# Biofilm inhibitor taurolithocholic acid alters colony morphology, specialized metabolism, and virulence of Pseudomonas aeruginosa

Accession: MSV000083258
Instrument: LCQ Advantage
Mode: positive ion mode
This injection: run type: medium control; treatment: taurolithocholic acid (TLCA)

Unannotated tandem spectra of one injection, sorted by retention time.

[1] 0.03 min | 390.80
strong (>30%): 148.90 166.67 278.71
medium (5-30%): 260.41 278.11
weak (<5%): 112.56

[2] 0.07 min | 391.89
strong (>30%): 148.90 166.65 278.67
medium (5-30%): 112.50 259.66 260.42
weak (<5%): 277.78

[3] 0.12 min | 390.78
strong (>30%): 148.88 166.66 278.64
medium (5-30%): 260.33
weak (<5%): 112.54

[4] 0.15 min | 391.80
strong (>30%): 148.90 166.69 278.67
medium (5-30%): 260.32
weak (<5%): 112.69 259.22 279.76

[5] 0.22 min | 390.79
strong (>30%): 148.89 166.68 278.63
medium (5-30%): 112.52 260.05 260.67

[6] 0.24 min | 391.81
strong (>30%): 148.91 166.61 260.36 278.67
medium (5-30%): 149.68
weak (<5%): 112.64 148.28 259.29

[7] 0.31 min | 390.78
strong (>30%): 148.89 166.65 278.60
medium (5-30%): 260.43
weak (<5%): 112.57 259.65

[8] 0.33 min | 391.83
strong (>30%): 148.88 166.66 260.32 278.63
weak (<5%): 112.59 258.87 279.74

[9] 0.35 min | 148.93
strong (>30%): 130.82 148.88
medium (5-30%): 78.76 119.74 120.63

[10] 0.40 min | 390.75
strong (>30%): 148.93 166.67 278.66
medium (5-30%): 260.32
weak (<5%): 112.53 120.74 148.30 277.74

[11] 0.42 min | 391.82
strong (>30%): 148.88 166.66 260.28 278.64
weak (<5%): 112.60 149.68 259.26 278.01

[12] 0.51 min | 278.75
strong (>30%): 148.84 166.77 204.38
medium (5-30%): 221.91 260.21
weak (<5%): 164.69 249.92

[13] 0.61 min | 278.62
strong (>30%): 148.58 166.73 204.43
medium (5-30%): 260.82
weak (<5%): 278.29

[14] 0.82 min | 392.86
strong (>30%): 148.87 149.93 166.72 278.73 279.65
medium (5-30%): 150.76 167.69 168.94 260.59 261.52 262.65 278.05
weak (<5%): 259.84 280.68

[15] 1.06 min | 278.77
strong (>30%): 148.81 166.71 260.97
medium (5-30%): 164.75 204.59 217.97 260.01

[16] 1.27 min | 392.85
strong (>30%): 148.92 149.95 166.62 278.81 279.68
medium (5-30%): 112.01 167.74 260.44 261.55 278.13 280.72
weak (<5%): 246.58 259.51 276.80

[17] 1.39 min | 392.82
strong (>30%): 148.90 149.93 166.65 167.61 278.69 279.65
medium (5-30%): 259.58 260.57 261.44
weak (<5%): 112.69 147.90 151.05 168.55 280.67

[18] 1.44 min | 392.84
strong (>30%): 148.86 149.95 166.69 261.52 278.81 279.67
medium (5-30%): 113.56 167.66 259.43 260.45 280.70
weak (<5%): 112.51 350.93

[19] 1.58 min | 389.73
strong (>30%): 148.92 166.80 278.83
medium (5-30%): 167.49 258.39
weak (<5%): 296.15

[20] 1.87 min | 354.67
strong (>30%): 284.52
medium (5-30%): 266.54 269.15 354.58

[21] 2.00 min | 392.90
strong (>30%): 148.86 149.89 166.64 278.84 279.73
medium (5-30%): 167.67 168.46 259.58 260.49 261.61 277.88 280.76
weak (<5%): 151.09 262.55

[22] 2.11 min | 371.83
strong (>30%): 354.72 355.84
medium (5-30%): 146.63 258.85 371.72
weak (<5%): 128.74 241.21 267.47 285.75

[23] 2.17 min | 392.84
strong (>30%): 148.91 149.90 166.70 261.38 278.69 279.70
medium (5-30%): 113.47 167.68 260.25
weak (<5%): 151.15 168.80 259.09 277.55 392.74

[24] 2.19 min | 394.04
strong (>30%): 149.02 149.94 150.92 279.62 280.65 285.17 376.84
medium (5-30%): 148.24 165.95 168.78 236.21 262.26 345.34 367.12

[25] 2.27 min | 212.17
strong (>30%): 130.88 149.29 162.22 167.88 176.80 194.73 211.96
medium (5-30%): 100.70 119.91 149.95 177.51 185.12 193.55

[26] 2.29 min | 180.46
strong (>30%): 162.79
medium (5-30%): 66.59 104.93 122.78 135.73 147.87 148.80 152.54 163.78 165.57 168.82
weak (<5%): 120.76 134.85 138.80

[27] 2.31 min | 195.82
strong (>30%): 163.57 181.39
medium (5-30%): 195.72
weak (<5%): 88.38 132.83 166.76 176.77 178.63 180.29

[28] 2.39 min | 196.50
strong (>30%): 163.55 181.40
medium (5-30%): 110.46 178.66 182.61
weak (<5%): 69.82 74.79 118.52 160.55 162.00 168.62 180.09

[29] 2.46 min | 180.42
strong (>30%): 122.67 148.75 162.67
medium (5-30%): 104.50 124.71 140.39 144.81 148.08 152.42 165.53
weak (<5%): 161.35 164.22 166.67

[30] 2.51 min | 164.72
strong (>30%): 132.55 133.47 149.60 150.47
medium (5-30%): 102.73 117.75 119.72 137.04 146.56 164.77
weak (<5%): 118.55 120.95 135.89 139.82
